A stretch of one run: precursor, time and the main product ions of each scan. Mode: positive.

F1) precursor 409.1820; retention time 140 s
409.183 / 100
278.159 / 26
223.093 / 24
241.149 / 12
113.066 / 12
125.064 / 11
239.120 / 11
106.027 / 11
226.098 / 10
138.041 / 10
169.117 / 10
190.060 / 10
123.115 / 9
148.077 / 9
304.105 / 9
116.986 / 9
133.107 / 9
203.109 / 9
206.068 / 9
310.055 / 9
393.234 / 9
109.029 / 9
136.057 / 9
182.095 / 8
210.153 / 8
232.108 / 8
252.887 / 8
120.079 / 8

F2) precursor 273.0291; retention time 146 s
108.044 / 100
92.048 / 34
156.012 / 22
110.057 / 7
109.048 / 7
93.054 / 6
108.086 / 5
193.086 / 5
111.079 / 4
108.002 / 4
107.083 / 4
138.064 / 3
158.004 / 3
82.062 / 3
116.026 / 3
173.096 / 3
196.059 / 3
137.057 / 3
157.981 / 3
80.051 / 3
201.003 / 3
96.056 / 3
119.088 / 3
94.059 / 3
143.069 / 3
121.065 / 3
184.044 / 3
199.068 / 3

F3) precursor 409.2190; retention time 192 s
409.219 / 100
407.206 / 23
123.078 / 19
373.201 / 16
161.099 / 15
149.094 / 13
171.127 / 13
137.087 / 12
157.074 / 12
84.044 / 12
391.212 / 12
191.066 / 11
336.225 / 11
214.106 / 10
193.089 / 10
153.093 / 10
191.093 / 10
218.170 / 10
233.114 / 10
407.170 / 10
173.137 / 9
202.108 / 9
255.175 / 9
383.169 / 9
219.071 / 9
229.093 / 9
247.168 / 9
275.073 / 9

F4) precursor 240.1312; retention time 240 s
105.033 / 100
106.037 / 14
163.074 / 11
231.023 / 7
107.087 / 7
153.133 / 7
115.048 / 6
136.050 / 6
193.153 / 6
91.055 / 6
99.000 / 6
140.112 / 6
117.067 / 6
206.074 / 6
77.035 / 5
180.043 / 5
105.069 / 5
145.101 / 4

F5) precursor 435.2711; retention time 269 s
435.272 / 100
433.255 / 17
227.130 / 5
155.108 / 4
417.267 / 3
149.095 / 3
213.115 / 3
189.111 / 3
239.058 / 3
231.121 / 3
259.125 / 3
420.264 / 3
265.132 / 3
109.106 / 3
109.064 / 3
149.052 / 3
317.143 / 3
252.146 / 3
419.207 / 3
215.106 / 2
333.205 / 2
234.118 / 2
271.143 / 2
190.117 / 2
233.100 / 2
240.100 / 2
245.130 / 2
91.058 / 2

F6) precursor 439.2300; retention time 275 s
439.231 / 100
436.278 / 33
437.273 / 25
177.131 / 20
211.093 / 18
195.103 / 17
127.076 / 15
153.092 / 15
231.065 / 15
137.099 / 14
156.013 / 14
95.087 / 14
179.105 / 14
213.163 / 14
155.107 / 13
189.110 / 13
187.112 / 12
267.120 / 12
208.209 / 11
309.147 / 11
219.139 / 11
399.784 / 11
98.065 / 10
251.133 / 10
305.221 / 10
205.123 / 10
245.069 / 10
331.149 / 10

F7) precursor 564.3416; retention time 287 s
562.343 / 100
227.128 / 94
561.340 / 87
213.112 / 78
189.111 / 78
447.273 / 68
369.225 / 65
217.145 / 64
245.140 / 57
229.147 / 55
411.275 / 55
165.090 / 49
181.055 / 48
387.235 / 48
448.274 / 48
209.115 / 47
277.170 / 46
109.067 / 45
341.193 / 45
383.212 / 45
125.095 / 43
207.100 / 43
179.110 / 42
199.098 / 40
251.126 / 40
546.359 / 40
269.178 / 39
143.074 / 38

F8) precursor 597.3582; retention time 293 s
597.360 / 100
595.345 / 11
184.072 / 9
151.113 / 8
125.060 / 8
423.197 / 8
191.152 / 7
439.227 / 6
293.169 / 6
95.048 / 6
259.084 / 5
81.070 / 5
409.183 / 5
173.094 / 5
228.131 / 5
221.154 / 5
351.215 / 5
594.354 / 5
191.106 / 4
205.123 / 4
336.265 / 4
171.103 / 4
310.181 / 4
409.260 / 4
185.085 / 4
207.136 / 4
263.164 / 4
277.141 / 4

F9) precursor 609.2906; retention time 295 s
609.286 / 100
209.079 / 31
421.180 / 17
227.127 / 16
423.198 / 15
607.365 / 14
275.204 / 12
607.308 / 11
151.075 / 11
606.407 / 11
125.100 / 10
351.213 / 10
293.217 / 10
161.092 / 9
228.135 / 8
213.108 / 8
268.160 / 8
575.314 / 8
97.100 / 8
179.105 / 8
436.199 / 8
129.081 / 7
111.120 / 7
181.090 / 7
191.069 / 7
207.103 / 7
252.051 / 7
435.203 / 7

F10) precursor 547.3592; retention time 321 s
547.363 / 100
545.345 / 56
431.275 / 22
183.102 / 14
97.102 / 14
125.098 / 13
299.128 / 13
149.094 / 13
233.113 / 13
529.355 / 13
223.051 / 11
337.110 / 11
431.243 / 11
473.294 / 10
93.068 / 10
387.195 / 10
135.119 / 9
152.114 / 9
375.165 / 9
407.236 / 9
219.137 / 9
429.262 / 9
375.253 / 9
176.157 / 8
245.139 / 8
529.306 / 8
153.022 / 8
190.093 / 8

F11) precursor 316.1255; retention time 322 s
149.060 / 100
105.033 / 76
150.064 / 11
131.083 / 8
269.273 / 5
81.073 / 5
137.112 / 5
149.103 / 5
107.038 / 4
235.121 / 4
154.093 / 4
178.060 / 4
200.106 / 4
170.058 / 4
145.096 / 4
220.134 / 4
250.133 / 4
287.144 / 4
106.037 / 4
282.283 / 3
123.080 / 3

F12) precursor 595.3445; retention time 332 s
595.344 / 100
407.245 / 24
593.332 / 17
183.101 / 16
151.110 / 16
409.225 / 15
167.104 / 13
209.120 / 12
192.147 / 11
407.209 / 11
227.127 / 11
539.318 / 10
109.101 / 10
355.179 / 10
245.143 / 10
437.224 / 10
201.122 / 9
559.307 / 9
189.115 / 8
191.135 / 8
441.162 / 8
592.359 / 8
223.134 / 8
387.237 / 8
177.134 / 8
419.219 / 8
441.210 / 8
558.338 / 8

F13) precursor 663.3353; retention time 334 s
663.336 / 100
475.230 / 26
249.110 / 21
227.127 / 17
184.073 / 12
437.213 / 11
661.395 / 10
211.094 / 6
438.221 / 6
250.116 / 6
189.112 / 5
119.089 / 5
125.098 / 5
476.231 / 5
363.186 / 4
127.072 / 4
191.103 / 4
360.179 / 4
661.342 / 4
165.096 / 4
97.107 / 4
107.086 / 4
453.252 / 4
209.119 / 3
277.219 / 3
373.237 / 3
149.138 / 3
245.138 / 3

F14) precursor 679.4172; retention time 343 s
679.417 / 100
184.072 / 21
677.395 / 20
491.312 / 10
163.109 / 9
227.130 / 9
111.079 / 8
193.125 / 8
351.195 / 7
489.260 / 7
677.353 / 7
209.115 / 7
135.116 / 6
211.127 / 6
164.114 / 6
167.106 / 6
145.101 / 6
197.118 / 6
333.197 / 5
339.160 / 5
437.213 / 5
463.255 / 5
205.117 / 5
561.343 / 5
250.152 / 5
453.311 / 5
453.431 / 5
189.128 / 5

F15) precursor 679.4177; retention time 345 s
677.370 / 100
679.420 / 69
167.105 / 23
189.117 / 16
367.182 / 16
339.179 / 15
515.319 / 15
197.114 / 14
249.107 / 14
349.204 / 13
221.116 / 12
516.318 / 12
517.320 / 12
239.141 / 12
331.190 / 11
184.070 / 11
493.277 / 11
229.195 / 10
289.144 / 10
305.135 / 10
677.238 / 10
199.152 / 10
521.324 / 10
197.145 / 10
365.192 / 10
647.400 / 10
215.132 / 9
465.294 / 9

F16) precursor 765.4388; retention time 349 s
765.438 / 100
577.334 / 26
227.129 / 25
189.113 / 22
578.339 / 21
415.229 / 20
297.237 / 19
763.421 / 16
507.326 / 16
605.282 / 16
351.216 / 14
184.077 / 14
438.215 / 14
437.214 / 13
370.241 / 13
211.095 / 13
579.348 / 13
535.311 / 12
213.115 / 12
331.201 / 12
274.184 / 12
300.152 / 11
762.455 / 11
665.357 / 11
544.359 / 11
259.151 / 11
311.209 / 10
379.207 / 10

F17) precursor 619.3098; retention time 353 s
619.310 / 100
540.007 / 26
617.366 / 14
227.127 / 14
475.997 / 14
499.363 / 12
558.019 / 11
189.114 / 10
397.216 / 10
271.160 / 9
177.113 / 8
385.231 / 8
371.250 / 8
191.104 / 8
415.976 / 8
83.085 / 8
239.089 / 8
246.133 / 8
190.114 / 7
617.438 / 7
309.127 / 7
500.359 / 7
567.312 / 7
171.101 / 7
351.961 / 6
407.333 / 6
137.146 / 6
245.144 / 6

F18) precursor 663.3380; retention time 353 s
663.335 / 100
227.129 / 16
184.074 / 14
661.347 / 11
107.088 / 10
135.116 / 8
205.120 / 8
153.090 / 7
295.170 / 7
661.399 / 7
131.047 / 6
191.144 / 6
543.381 / 6
470.336 / 6
185.190 / 6
107.003 / 6
417.236 / 6
189.163 / 6
545.291 / 6
562.390 / 6
189.108 / 6
188.110 / 6
352.217 / 5
105.067 / 5
253.128 / 5
626.369 / 5
441.298 / 5
628.429 / 5

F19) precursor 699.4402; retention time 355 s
699.443 / 100
605.420 / 24
697.429 / 17
227.125 / 12
606.418 / 10
171.119 / 8
109.100 / 8
359.182 / 7
696.392 / 7
445.300 / 7
167.066 / 7
297.185 / 7
683.419 / 7
113.097 / 6
149.094 / 6
191.105 / 6
249.151 / 6
189.112 / 6
413.198 / 6
199.129 / 6
184.071 / 5
511.330 / 5
105.069 / 5
697.317 / 5
117.067 / 5
177.103 / 5
151.082 / 5
407.200 / 5

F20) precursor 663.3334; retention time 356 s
663.334 / 100
661.358 / 17
184.074 / 15
543.388 / 13
661.400 / 13
189.113 / 12
143.107 / 11
203.145 / 11
394.269 / 10
107.085 / 10
125.094 / 10
373.190 / 9
207.140 / 9
158.126 / 9
227.130 / 8
175.096 / 8
347.185 / 8
625.429 / 8
475.260 / 7
238.132 / 7
509.352 / 7
95.085 / 7
245.194 / 7
280.177 / 7
351.218 / 7
451.283 / 7
133.104 / 7
271.119 / 7

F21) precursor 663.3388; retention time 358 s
663.335 / 100
661.367 / 29
184.073 / 21
661.411 / 17
378.227 / 12
241.154 / 12
245.137 / 12
435.239 / 11
119.082 / 11
543.391 / 11
125.095 / 11
227.128 / 11
159.079 / 10
423.270 / 10
229.158 / 10
384.234 / 10
215.146 / 9
501.321 / 9
529.340 / 9
563.397 / 9
135.118 / 9
175.112 / 9
177.131 / 9
249.104 / 9
305.169 / 9
365.221 / 9
441.279 / 9
215.171 / 8

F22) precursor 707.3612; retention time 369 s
707.360 / 100
184.072 / 11
395.200 / 10
705.436 / 10
607.432 / 9
161.098 / 8
605.413 / 8
295.201 / 8
227.125 / 7
179.110 / 7
125.094 / 7
331.198 / 7
301.216 / 7
413.215 / 6
467.343 / 6
587.413 / 6
169.098 / 6
467.301 / 6
499.263 / 6
464.305 / 6
163.149 / 5
407.241 / 5
93.069 / 5
171.119 / 5
490.320 / 5
98.985 / 5
289.176 / 5
304.185 / 5

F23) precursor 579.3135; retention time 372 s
579.315 / 100
577.330 / 36
209.079 / 28
391.205 / 19
435.195 / 19
231.141 / 12
393.224 / 12
212.104 / 10
149.098 / 10
576.323 / 10
147.121 / 10
250.265 / 9
147.078 / 9
543.256 / 9
137.094 / 9
165.129 / 9
185.145 / 9
367.221 / 9
115.053 / 8
201.133 / 8
227.122 / 8
323.237 / 8
333.200 / 8
229.196 / 8
234.124 / 8
355.200 / 8
392.212 / 8
150.024 / 8

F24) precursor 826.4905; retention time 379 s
245.139 / 100
227.127 / 92
313.274 / 84
483.367 / 50
314.275 / 26
189.111 / 21
246.142 / 18
228.134 / 18
484.367 / 14
109.101 / 10
127.113 / 7
485.369 / 7
229.136 / 7
293.214 / 7
823.435 / 7
171.101 / 7
230.137 / 6
151.163 / 5
217.147 / 5
826.488 / 5
571.324 / 5
233.120 / 5
165.131 / 5
123.037 / 4
605.159 / 4
97.031 / 4
403.251 / 4
97.066 / 4

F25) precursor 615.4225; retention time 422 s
615.421 / 100
175.111 / 14
595.430 / 12
183.106 / 12
95.085 / 11
337.239 / 11
613.412 / 8
113.060 / 8
121.061 / 8
198.147 / 8
213.161 / 8
217.151 / 8
255.130 / 8
99.043 / 7
153.090 / 7
210.130 / 7
113.094 / 7
136.087 / 7
161.136 / 7
285.234 / 7
159.111 / 7
161.095 / 7
170.089 / 7
189.169 / 7
227.130 / 7
228.048 / 7
546.389 / 7
95.052 / 7

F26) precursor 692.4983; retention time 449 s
692.500 / 100
255.237 / 4
227.130 / 4
184.073 / 4
690.465 / 4
291.195 / 3
689.460 / 3
506.341 / 3
193.124 / 2
363.289 / 2
349.243 / 2
367.114 / 2
389.240 / 2
256.235 / 2
381.265 / 2
603.403 / 2
245.147 / 2
134.103 / 2
321.212 / 2
353.240 / 2
415.249 / 2
209.144 / 2
465.327 / 2
487.297 / 2
507.379 / 2
121.094 / 2
135.122 / 2
407.220 / 2

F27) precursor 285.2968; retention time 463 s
285.295 / 100
107.083 / 77
102.089 / 55
136.121 / 54
109.102 / 54
93.070 / 48
172.168 / 48
88.074 / 47
135.119 / 35
115.076 / 32
110.105 / 31
226.220 / 31
123.099 / 31
95.087 / 30
242.255 / 30
139.110 / 29
150.131 / 29
142.080 / 27
158.156 / 26
270.277 / 25
269.165 / 24
78.037 / 24
92.061 / 24
149.124 / 24
163.151 / 24
191.184 / 24
97.066 / 20

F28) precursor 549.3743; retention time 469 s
549.374 / 100
547.360 / 14
235.094 / 11
195.064 / 8
184.069 / 7
211.093 / 7
122.104 / 6
125.057 / 6
109.104 / 6
226.167 / 6
341.301 / 6
461.309 / 6
137.097 / 6
164.104 / 6
385.160 / 6
543.422 / 6
236.104 / 6
276.195 / 6
340.290 / 6
401.338 / 6
209.170 / 5
228.156 / 5
255.968 / 5
277.136 / 5
93.055 / 5
135.087 / 5
178.172 / 5
390.273 / 5

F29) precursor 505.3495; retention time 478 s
505.348 / 100
223.130 / 9
503.328 / 5
249.110 / 5
115.073 / 5
227.081 / 5
173.097 / 4
127.097 / 4
133.100 / 4
327.293 / 4
349.220 / 4
267.146 / 4
91.054 / 4
211.194 / 4
311.195 / 4
163.129 / 4
97.101 / 4
107.086 / 4
233.073 / 4
391.210 / 4
105.067 / 3
155.098 / 3
157.116 / 3
184.898 / 3
185.136 / 3
197.107 / 3
231.144 / 3
386.304 / 3

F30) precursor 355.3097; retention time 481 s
353.301 / 100
355.309 / 13

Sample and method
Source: Homo sapiens
Mass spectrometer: maXis
Method: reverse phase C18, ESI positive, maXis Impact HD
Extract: methanol 100%
Time: lab visit
Clinical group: transplant recipients, chronic illness
Side: Left
Material: hand skin swab
Treatment: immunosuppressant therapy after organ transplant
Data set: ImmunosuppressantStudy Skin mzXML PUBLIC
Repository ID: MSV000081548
